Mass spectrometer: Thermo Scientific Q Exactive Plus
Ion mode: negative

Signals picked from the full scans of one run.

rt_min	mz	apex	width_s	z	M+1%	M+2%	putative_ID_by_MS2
0.82	349.162	2.9e6	3	-	-	-
0.82	428.141	2.7e6	4	-	-	-
0.82	262.057	2.6e6	3	-	-	-
0.82	341.109	2.5e6	4	-	-	-
0.82	285.110	2.4e6	5	-	-	-
0.82	398.131	2.2e6	2	-	-	-
0.82	316.071	1.5e6	4	-	-	-
0.82	359.075	1.5e6	4	-	-	-
0.82	448.113	1.4e6	3	-	-	-
0.82	100.040	1.4e6	3	-	-	-
0.82	327.094	1.3e6	4	-	-	-
0.82	173.093	1.3e6	7	-	-	-
0.82	187.109	1.3e6	4	-	-	-
0.82	217.083	1.3e6	4	-	-	-
0.82	385.100	1.2e6	5	-	-	-
0.84	149.046	2.9e7	3	1	5	-
0.84	177.041	8.5e6	4	1	5	-
0.84	235.046	5.3e6	3	-	-	-	C8H11O8-
0.84	369.104	2.8e6	4	1	17	-	C13H21O12-
0.84	193.072	2.0e6	3	-	-	-
0.84	163.025	1.9e6	3	-	-	-
0.84	370.136	1.9e6	4	-	-	-
0.84	355.125	1.8e6	3	-	-	-
0.84	323.099	1.6e6	4	-	-	-
0.84	355.089	1.5e6	5	-	-	-
0.84	221.067	1.3e6	4	-	-	-
0.84	237.062	1.2e6	5	-	-	-
0.84	339.094	1.2e6	4	-	-	-
0.85	147.030	1.0e8	2	-	-	-
0.85	133.014	6.9e7	3	-	-	-
0.85	188.057	2.1e7	3	1	8	-	N-acetyl-dl-glutamic acid, C7H11NO5 [M-H]-
0.85	202.072	1.7e7	3	-	-	-	C8H12NO5-
0.85	111.020	1.6e7	3	-	-	-
0.85	129.020	1.6e7	3	1	5	-
0.85	166.018	7.6e6	3	-	-	-
0.85	115.004	4.6e6	3	-	-	-
0.85	145.014	4.3e6	4	-	-	-
0.85	292.104	4.1e6	3	1	11	-	C11H18NO8-
0.85	101.024	3.6e6	6	-	-	-
0.85	290.089	2.7e6	4	-	-	-
0.85	174.041	2.6e6	3	-	-	-
0.85	251.079	2.3e6	3	-	-	-
0.85	218.067	2.0e6	5	-	-	-
0.85	245.115	1.7e6	2	-	-	-
0.85	172.062	1.5e6	6	-	-	-
0.85	273.073	1.5e6	2	-	-	-
0.85	204.088	1.5e6	3	-	-	-
0.85	267.073	1.3e6	5	-	-	-
0.85	423.163	1.2e6	3	-	-	-
0.85	260.024	1.2e6	2	-	-	-
0.85	289.068	1.2e6	3	-	-	-
0.86	103.004	1.2e7	4	-	-	-
0.86	182.046	4.5e6	3	-	-	-
0.86	189.041	2.7e6	5	-	-	-
0.86	324.094	1.7e6	4	-	-	-	C11H18NO10-
0.89	310.115	3.4e6	4	1	13	-	C11H20NO9-
0.89	269.088	3.3e6	4	1	11	-	C9H17O9-
0.89	175.025	2.6e6	8	1	7	-
0.89	87.009	2.4e6	8	-	-	-
0.90	89.025	4.8e7	4	1	3	1
0.90	163.061	1.4e7	5	-	-	-	C6H11O5-
0.90	133.051	2.1e6	7	1	7	-
0.91	89.025	4.0e7	4	1	3	1
0.91	161.046	3.6e6	11	-	-	-
0.91	130.088	1.6e6	5	-	-	-
0.93	117.019	1.3e7	5	1	4	1
0.93	287.089	1.2e6	7	1	18	-
0.94	138.020	6.2e6	5	1	5	-	C6H4NO3-
0.95	103.040	2.3e6	7	1	4	-
1.00	89.025	5.5e6	4	-	-	-
1.09	89.025	2.4e6	6	-	-	-
1.23	133.014	4.4e6	4	1	4	1
1.25	175.061	5.1e6	3	1	8	1
1.26	147.030	1.2e8	2	1	5	1
1.26	89.025	7.1e7	2	1	3	1
1.26	163.061	3.0e7	2	1	6	1
1.26	129.020	1.9e7	2	1	5	-
1.26	202.072	1.4e7	3	1	8	1	C8H12NO5-
1.26	135.031	1.2e7	3	1	5	5
1.26	111.020	1.0e7	2	1	4	4
1.26	155.010	6.3e6	2	1	4	6	C5H3N2O4-
1.26	103.004	5.7e6	2	1	3	-
1.26	148.044	3.9e6	3	-	-	-
1.26	145.015	2.8e6	2	1	5	27
1.26	161.046	2.6e6	3	1	5	8
1.26	101.024	2.6e6	3	1	5	-
1.26	174.041	2.5e6	2	1	6	6
1.26	177.041	2.5e6	3	1	6	4
1.26	191.020	2.2e6	2	-	-	-	Citric acid, C6H8O7 [M-H]-
1.26	290.089	1.8e6	3	1	12	-	C11H16NO8-
1.26	103.040	1.8e6	3	-	-	-
1.26	167.021	1.5e6	2	-	-	-
1.26	139.051	1.4e6	2	-	-	-
1.26	292.104	1.3e6	3	1	11	-
1.26	85.030	1.2e6	2	-	-	-
1.28	89.024	6.7e7	2	1	3	1
1.28	151.026	3.4e7	3	1	5	-
1.28	128.035	4.6e6	3	1	4	-
1.28	133.051	3.1e6	3	1	6	-
1.28	155.046	2.9e6	3	1	8	-	C6H7N2O3-
1.28	243.063	2.4e6	3	1	11	3
1.28	122.025	2.4e6	3	1	5	-
1.28	333.094	1.7e6	2	-	-	-	C12H17N2O9-
1.28	215.104	1.3e6	4	1	9	-
1.28	138.020	1.3e6	3	-	-	-
1.32	188.057	3.1e7	4	1	7	1	N-acetyl-dl-glutamic acid, C7H11NO5 [M-H]-
1.34	159.066	3.9e6	5	1	7	-
1.35	180.067	2.7e7	4	1	10	-
1.37	189.041	3.1e6	5	1	7	-
1.39	174.077	1.2e6	4	1	7	-	C7H12NO4-
1.42	254.071	2.1e6	5	1	8	4
1.42	115.004	2.0e6	4	1	3	-
1.42	130.087	1.6e6	3	-	-	-
1.46	292.104	3.7e6	4	1	12	2
1.46	175.025	3.0e6	5	1	6	1	Tricarballylic acid, C6H8O6 [M-H]-
1.46	89.025	3.0e6	8	-	-	-
1.47	117.019	1.9e7	4	1	5	1
1.47	147.030	4.3e6	4	-	-	-
1.49	273.073	2.5e6	5	1	10	2
1.49	227.068	1.9e6	5	1	10	-
1.50	218.067	2.0e6	5	1	8	-	C8H12NO6-
1.50	290.063	1.2e6	5	1	9	2
1.51	173.093	1.9e6	5	1	6	-
1.52	103.040	8.7e6	6	1	4	1
1.54	103.040	8.8e6	6	1	4	1
1.58	245.115	2.0e6	5	1	10	1	C10H17N2O5-
1.61	130.087	5.5e6	6	1	6	-
1.61	133.051	2.5e6	5	1	5	-
1.62	161.046	3.3e6	5	1	6	1	C6H9O5-
1.62	181.037	1.2e6	5	1	6	-
1.65	125.036	1.8e6	7	1	5	-
1.65	266.090	1.5e6	6	1	10	2
1.65	89.025	1.9e6	10	-	-	-
1.71	138.020	3.2e6	9	-	-	-
1.71	180.053	1.4e6	6	1	6	1
1.72	251.079	4.1e6	6	1	10	1	C10H11N4O4-
1.73	182.046	2.0e6	8	1	8	1
1.78	138.020	5.2e6	5	1	6	1
1.79	89.025	1.8e6	3	-	-	-
1.88	103.040	1.9e6	5	-	-	-
1.90	103.040	2.5e6	1	-	-	-
2.26	89.025	1.5e6	3	-	-	-
2.38	165.042	1.9e6	8	-	-	-
2.38	164.072	1.4e6	4	-	-	-
2.41	165.042	2.0e6	3	1	6	-
2.47	115.040	2.5e6	8	1	6	-
2.52	164.072	4.8e6	6	1	10	-	C9H10NO2-
2.61	164.072	7.5e6	5	-	-	-	C9H10NO2-
2.61	287.089	3.3e6	9	1	12	2
2.61	241.083	1.7e6	9	1	10	1
2.62	304.079	2.2e6	10	1	10	-
2.68	164.072	1.4e7	5	1	10	-
3.01	158.082	1.4e6	6	-	-	-
3.04	158.082	1.5e6	4	1	7	-
3.05	131.035	4.7e6	4	-	-	-
3.05	89.025	1.3e6	3	-	-	-
3.09	131.035	5.4e6	4	1	5	1
3.12	89.024	1.5e6	16	-	-	-
3.22	187.109	1.5e6	8	1	9	-	C8H15N2O3-
3.29	89.024	1.5e6	9	-	-	-
3.34	89.024	1.4e6	2	-	-	-
3.40	89.024	1.5e6	15	-	-	-
3.41	218.104	8.3e6	9	1	10	1	pantothenic acid, C9H17NO5 [M-H]-
3.60	89.024	1.3e6	2	-	-	-
3.72	89.024	1.4e6	4	-	-	-
3.87	89.024	1.5e6	13	-	-	-
3.89	206.046	1.2e7	6	1	11	1
3.94	117.056	3.2e6	5	-	-	-
3.96	89.024	1.4e6	9	-	-	-
4.09	117.056	6.1e6	9	-	-	-
4.11	89.024	1.4e6	2	-	-	-
4.12	117.056	1.2e7	2	-	-	-
4.16	89.024	1.4e6	6	-	-	-
4.19	145.051	1.2e6	5	1	6	1
4.22	149.028	3.1e6	4	1	5	4
4.28	230.997	2.3e6	4	1	9	4
4.35	89.024	1.4e6	8	-	-	-
4.39	89.024	1.4e6	5	-	-	-
4.40	161.082	2.9e6	4	1	7	1	C7H13O4-
4.51	183.030	1.6e6	4	1	8	-
4.52	89.024	1.4e6	4	-	-	-
4.53	203.083	1.5e7	4	1	11	-
4.54	251.114	2.7e6	4	1	10	-
4.56	89.024	1.4e6	6	-	-	-
4.56	181.051	3.3e7	4	1	9	1
4.58	227.140	2.8e6	11	1	12	1
4.65	89.024	1.3e6	7	-	-	-
4.74	89.024	1.4e6	4	-	-	-
4.84	129.056	3.6e6	9	-	-	-
4.88	129.056	4.0e6	3	-	-	-
4.91	209.093	3.1e6	3	1	11	1
4.91	89.024	1.4e6	3	-	-	-
4.92	181.051	1.2e6	4	1	10	-
4.97	129.056	1.1e7	6	1	7	1
5.04	89.024	1.3e6	8	-	-	-
5.09	145.051	1.9e6	4	1	6	1	C6H9O4-
5.13	137.024	4.0e6	4	1	7	1
5.13	295.140	2.8e6	3	1	12	2
5.13	89.024	1.4e6	5	-	-	-
5.17	245.013	2.1e6	3	1	9	4
5.22	89.024	1.3e6	3	-	-	-
5.27	161.082	1.5e6	4	1	8	1
5.28	129.056	3.2e6	5	-	-	-
5.32	89.024	1.3e6	6	-	-	-
5.34	206.046	2.0e7	4	1	11	1
5.34	269.042	2.7e6	4	1	11	1
5.44	181.051	1.6e6	4	1	10	-
5.47	405.224	1.8e6	8	1	20	-
5.49	129.056	1.2e7	6	1	0	1
5.49	151.040	1.9e6	4	1	9	-
5.54	89.024	1.3e6	15	-	-	-
5.59	268.135	3.8e6	3	1	14	1
5.59	339.166	2.7e6	3	1	15	2
5.64	89.024	1.3e6	8	-	-	-
5.65	165.019	8.5e6	2	1	11	-
5.67	305.070	2.0e6	3	1	12	4
5.67	121.030	1.9e6	4	1	7	-
5.70	229.098	1.7e6	3	1	14	-
5.73	89.025	1.2e6	2	-	-	-
5.80	89.024	1.2e6	2	-	-	-
5.98	383.192	2.8e6	3	1	18	3
5.99	285.171	1.6e7	4	1	16	1
5.99	348.166	1.6e6	3	1	17	3
6.11	89.024	1.4e6	13	-	-	-
6.13	121.029	3.6e6	5	1	7	-
6.17	160.040	3.0e6	4	1	9	-
6.18	89.024	1.3e6	4	-	-	-
6.24	131.071	2.7e7	4	1	7	1
6.25	89.024	1.3e6	6	-	-	-
6.32	427.219	2.4e6	3	1	19	4
6.38	89.024	1.2e6	9	-	-	-
6.38	190.051	1.1e7	4	1	11	-	C10H8NO3-
6.49	159.066	1.3e6	7	-	-	-
6.54	261.135	1.7e6	3	1	12	1
6.54	172.098	1.4e6	3	1	8	-
6.54	225.114	2.2e6	7	1	13	1
6.55	159.066	5.1e6	3	1	7	1
6.58	89.025	1.2e6	2	-	-	-
6.60	89.024	1.3e6	3	-	-	-
6.61	471.245	2.0e6	3	1	22	5
6.61	367.104	1.2e6	3	1	18	3
6.62	189.077	1.2e6	3	1	9	1
6.66	209.046	3.6e6	3	1	10	1	C10H9O5-
6.79	89.024	1.3e6	5	-	-	-
6.81	163.040	1.1e7	3	1	10	-
6.81	119.050	1.5e6	4	1	8	-
6.81	165.056	1.3e6	3	-	-	-
6.88	515.271	1.9e6	3	1	25	5
6.90	321.146	2.3e6	6	1	17	2
6.90	184.098	1.2e6	4	1	9	-
6.92	173.082	2.3e6	4	1	8	1
6.93	165.056	1.2e7	4	-	-	-
7.01	165.056	2.9e7	5	-	-	-
7.04	89.025	1.3e6	2	-	-	-
7.08	165.056	6.1e7	3	1	10	1	C9H9O3-
7.08	89.024	1.5e6	5	-	-	-
7.09	211.061	6.8e6	3	1	11	1
7.09	331.119	4.8e6	3	1	19	2
7.09	121.066	4.7e6	3	1	8	-
7.09	119.050	2.1e6	4	1	7	-
7.09	353.101	1.2e6	3	1	21	3
7.12	559.297	2.0e6	3	1	26	5
7.20	89.025	1.3e6	4	-	-	-
7.34	603.324	1.4e6	3	1	29	7
7.42	679.376	1.3e6	3	1	31	9
7.43	526.285	1.9e6	3	1	31	4
7.48	204.067	2.9e7	3	1	12	-
7.50	89.024	1.2e6	6	-	-	-
7.54	647.350	1.2e6	3	1	30	8
7.60	723.402	1.4e6	4	1	36	9
7.66	526.285	1.3e6	3	1	32	4
7.77	767.451	1.7e6	3	1	38	11
7.79	514.285	1.7e6	3	1	29	4
7.83	422.176	1.4e6	3	1	22	3
7.88	526.285	1.6e6	3	1	30	5
7.92	447.206	1.2e6	3	1	23	3
7.94	811.478	2.2e6	3	1	40	12
7.95	241.108	1.0e7	3	1	13	1
7.95	422.176	1.3e6	3	1	22	3
7.96	144.046	8.5e6	5	1	10	-
8.04	283.068	2.1e6	3	1	8	6
8.10	855.531	1.9e6	3	1	41	13
8.23	187.098	3.6e6	4	1	9	1
8.24	899.560	1.8e6	3	1	44	14
8.38	943.571	1.9e6	3	1	45	14
8.40	526.285	1.5e6	5	1	30	4
8.41	445.191	2.0e6	3	1	22	3
8.52	987.599	1.5e6	3	1	49	16
8.55	243.124	1.3e6	4	1	13	1	C12H19O5-
8.63	1031.627	1.4e6	3	1	51	17
8.70	413.201	1.4e6	3	1	23	4
8.75	317.151	3.6e6	3	1	18	2
8.75	1075.634	1.3e6	3	1	50	19
8.84	514.285	7.0e6	3	1	30	3
8.96	283.119	4.6e6	4	1	15	2
9.04	317.151	3.6e6	3	1	18	2
9.10	357.102	2.5e6	4	1	18	4
9.16	453.286	4.1e6	4	1	28	5
9.16	407.281	2.6e6	4	1	27	4
9.19	253.051	1.3e7	3	1	16	1
9.27	112.986	1.2e6	41	-	-	-
9.29	301.145	2.4e6	4	1	19	2
9.31	323.623	3.8e6	3	2	34	-
9.33	269.176	1.6e6	4	1	16	1	C15H25O4-
9.49	589.304	4.8e7	4	1	38	8
9.49	1179.638	1.7e6	3	1	75	29
9.49	652.299	1.6e6	4	1	37	9
9.52	89.024	1.2e6	9	-	-	-
9.59	407.281	1.2e6	3	1	25	4	C24H39O5-
9.73	568.296	1.9e6	3	1	34	6
9.80	453.286	1.5e6	4	1	27	4
9.85	407.281	1.3e6	3	1	26	4	C24H39O5-
9.87	413.201	1.3e6	3	1	22	3
9.90	469.281	2.2e6	3	1	28	5
10.00	112.986	1.2e6	10	-	-	-
10.03	323.623	1.7e6	4	2	32	-
10.08	487.238	2.5e6	4	1	28	3
10.08	485.222	1.3e6	4	1	27	-
10.08	112.986	1.2e6	5	-	-	-
10.14	407.280	1.1e8	3	1	26	4	C24H39O5-
10.14	453.286	6.7e7	4	1	28	5
10.14	815.592	2.2e7	3	1	52	16
10.14	470.276	5.1e6	3	1	26	5
10.14	492.297	2.7e6	4	1	29	6
10.14	837.599	2.2e6	3	1	54	15
10.14	443.257	1.8e6	3	1	26	30
10.14	475.268	1.6e6	5	1	28	6	C25H40NaO7-
10.15	89.024	1.3e6	12	-	-	-
10.21	112.986	1.3e6	11	-	-	-
10.29	464.302	1.5e6	4	1	31	5
10.32	112.986	1.3e6	12	-	-	-
10.35	498.290	2.2e6	3	1	31	3
10.39	272.130	1.7e6	3	1	17	1	C16H18NO3-
10.41	485.222	1.8e6	3	1	26	2
10.41	484.274	1.2e6	3	1	28	3	C25H42NO6S-
10.48	514.285	2.2e6	3	1	30	4
10.51	487.238	2.3e6	4	1	27	3
10.52	568.295	2.8e6	4	1	33	5
10.59	451.271	8.4e6	3	1	27	3	C25H39O7-
10.59	112.986	1.3e6	7	-	-	-
10.59	405.265	1.3e6	4	1	26	-	C24H37O5-
10.68	269.046	3.1e7	4	1	16	2
10.70	112.986	1.4e6	9	-	-	-
10.75	469.227	2.5e6	4	1	26	3
10.79	469.281	1.2e6	3	1	27	-
10.83	411.185	2.3e6	3	1	22	4
10.85	471.243	4.3e7	3	1	27	3
10.89	112.986	1.3e6	8	-	-	-
10.94	453.286	3.4e6	3	1	27	5
11.01	469.227	6.3e6	4	1	27	2
11.05	297.113	3.2e6	4	1	20	2
11.05	423.276	1.2e6	4	1	27	-	C24H39O6-
11.06	112.986	1.5e6	6	-	-	-
11.06	89.024	1.2e6	10	-	-	-
11.07	360.109	1.6e6	5	1	20	-
11.07	469.281	1.5e6	4	-	-	-
11.10	90.732	5.3e6	3	-	-	-
11.11	453.286	2.6e8	5	1	27	5
11.11	815.592	2.1e8	3	1	52	16
11.11	407.280	2.1e8	5	1	25	4
11.11	470.276	1.8e7	5	1	27	4
11.11	90.621	1.3e7	3	-	-	-
11.11	492.297	4.4e6	6	1	30	6
11.11	813.576	4.0e6	3	1	53	-
11.11	837.599	3.5e6	5	1	49	17
11.11	443.257	3.2e6	5	1	26	36
11.11	385.133	2.4e6	5	1	27	-	C18H25O7S-
11.11	90.844	2.0e6	3	-	-	-
11.11	90.619	1.7e6	4	-	-	-
11.13	405.265	3.2e6	4	1	23	37
11.15	475.268	1.6e6	9	1	28	-
11.18	471.243	2.6e6	4	1	25	6
11.19	451.271	2.3e6	4	1	25	-	C25H39O7-
11.20	519.381	1.2e6	3	1	33	5
11.21	487.238	1.2e7	3	1	27	3
11.23	397.206	4.2e6	3	1	23	3
11.24	112.986	1.5e6	12	-	-	-
11.26	357.062	7.8e6	3	1	19	3
11.28	405.265	2.5e7	2	1	26	-
11.28	451.271	1.1e7	3	1	27	-
11.31	329.234	6.0e6	3	1	19	2
11.31	553.339	1.4e6	3	1	34	-
11.33	407.281	1.4e7	3	1	27	4
11.33	453.286	1.3e7	3	1	27	5
11.34	401.088	3.1e7	3	1	21	4
11.36	536.324	3.5e6	3	1	32	6	C29H46NO8-
11.36	499.328	1.3e6	2	1	31	5
11.39	399.149	9.0e6	4	1	21	3	C19H27O7S-
11.42	491.120	2.4e7	3	1	26	5
11.42	112.986	1.7e6	9	-	-	-
11.42	508.110	1.3e6	3	1	25	5
11.43	469.227	1.1e7	4	1	27	3
11.43	375.185	1.8e6	4	1	19	4
11.45	467.211	1.5e6	4	1	25	-
11.46	229.145	2.2e6	3	1	13	-
11.50	531.301	3.7e6	3	1	30	4	C27H47O8S-
11.50	535.147	2.2e6	3	1	26	6
11.53	498.290	4.3e6	3	1	29	3
11.56	112.986	1.6e6	3	-	-	-
11.56	469.227	1.5e7	3	1	27	3
